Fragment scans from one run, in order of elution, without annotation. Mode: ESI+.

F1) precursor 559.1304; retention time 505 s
+++ (over 30%): 559.1321
+ (up to 10%): 287.0090

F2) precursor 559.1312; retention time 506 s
+++ (over 30%): 559.1328
+ (up to 10%): 299.0612

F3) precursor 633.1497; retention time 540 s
+++ (over 30%): 633.1510
++ (10 to 30%): 357.0738
+ (up to 10%): 300.0627 355.0638 356.0672

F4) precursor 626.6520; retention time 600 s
+++ (over 30%): 623.0320 624.0341
++ (10 to 30%): 541.0088
+ (up to 10%): 190.8988 331.9510 352.9500 393.9679 394.9724 415.9665 456.9862 476.9963 477.9941 478.9950 540.0099 542.0116 559.0180 622.0286 622.9338 625.0340

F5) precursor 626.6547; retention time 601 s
+++ (over 30%): 623.0315 624.0338
++ (10 to 30%): 190.9027 541.0068
+ (up to 10%): 245.9415 247.9330 289.9419 290.9321 351.9572 373.9661 393.9754 394.9641 415.9774 475.9985 477.0023 478.0004 478.9958 479.9917 540.0089 542.0180 559.0205 560.0152 622.0330 625.0357

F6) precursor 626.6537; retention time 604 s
+++ (over 30%): 623.0333 624.0346
++ (10 to 30%): 541.0068
+ (up to 10%): 190.9002 287.9505 331.9511 332.9592 352.9544 353.9596 393.9663 413.9724 414.9812 456.9892 476.9966 477.9892 478.9917 540.0029 542.0125 559.0164 560.0212 622.0273 622.9587 625.0331

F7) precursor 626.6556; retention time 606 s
+++ (over 30%): 623.0322 624.0339
++ (10 to 30%): 541.0082
+ (up to 10%): 190.9021 289.9427 331.9490 332.9536 351.9627 352.9628 354.9484 393.9695 394.9710 415.9673 476.9986 477.9920 478.9909 540.0086 542.0118 559.0157 622.0303 625.0401

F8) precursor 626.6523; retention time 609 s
+++ (over 30%): 623.0331 624.0333
++ (10 to 30%): 541.0085
+ (up to 10%): 190.9013 290.9229 311.9400 331.9537 351.9544 394.9698 415.9722 456.9922 475.9934 476.9937 477.9927 478.9899 479.9940 540.0043 542.0110 559.0193 560.0099 622.0258 625.0337

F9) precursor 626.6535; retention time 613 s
+++ (over 30%): 623.0314 624.0346
++ (10 to 30%): 541.0101
+ (up to 10%): 190.9012 208.9128 245.9356 287.9444 290.9268 331.9514 393.9706 394.9737 395.9786 415.9798 476.9995 477.9910 478.9915 540.0062 542.0125 559.0198 560.0263 622.0253 625.0328

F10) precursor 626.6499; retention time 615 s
+++ (over 30%): 623.0305 624.0349
++ (10 to 30%): 190.9010 541.0065
+ (up to 10%): 289.9432 331.9514 351.9575 352.9594 393.9705 395.9725 413.9762 414.9823 415.9720 417.9849 455.9873 456.9905 475.9956 477.0199 477.9973 478.9961 540.0110 542.0179 559.0207 560.0203 622.0284 625.0406

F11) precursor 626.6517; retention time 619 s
+++ (over 30%): 623.0315 624.0327
++ (10 to 30%): 541.0086
+ (up to 10%): 190.9006 245.9388 289.9417 290.9306 331.9541 332.9534 394.9766 413.9801 417.9655 456.9897 458.9841 476.0010 476.9970 477.9926 478.9900 540.0059 542.0117 559.0150 560.0188 622.0247 625.0386

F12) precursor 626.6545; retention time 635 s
+++ (over 30%): 623.0317 624.0327
++ (10 to 30%): 541.0062
+ (up to 10%): 190.9013 354.9507 393.9727 394.9724 414.9835 415.9672 435.9797 457.9845 475.9934 476.9943 477.9890 478.9835 540.0108 542.0134 559.0201 560.0187 622.0332 625.0381

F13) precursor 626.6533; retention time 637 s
+++ (over 30%): 623.0318 624.0345
++ (10 to 30%): 541.0091
+ (up to 10%): 190.9010 269.9367 331.9541 394.9702 395.9746 414.9783 415.9778 456.9877 475.9963 476.9996 477.9919 478.9925 479.9915 540.0087 542.0121 559.0223 560.0190 622.0311 625.0355

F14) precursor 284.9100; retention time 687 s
+++ (over 30%): 158.9632 226.9507
++ (10 to 30%): 90.9766 121.9657 124.0864 143.9576 144.9810 146.9794 161.9683 190.9008 216.9224 258.8873
+ (up to 10%): 107.9662 123.9638 125.0838 131.9605 140.9935 145.9532 148.9615 163.9647 166.0978 168.0371 184.8855 184.9851 190.0184 208.9120 217.1053 233.0241 243.9399 247.1647 248.8588 261.8936 263.8898 273.0959 284.9089

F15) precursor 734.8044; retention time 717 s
+++ (over 30%): 158.9639 226.9508
++ (10 to 30%): 90.9775 294.9391
+ (up to 10%): 156.9847 292.9618 362.9249

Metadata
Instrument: impact
Run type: blank
Data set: SEED Grants - IBD Fecal
Tags: GNPS, IBD, Fecal, Metabolomics
Repository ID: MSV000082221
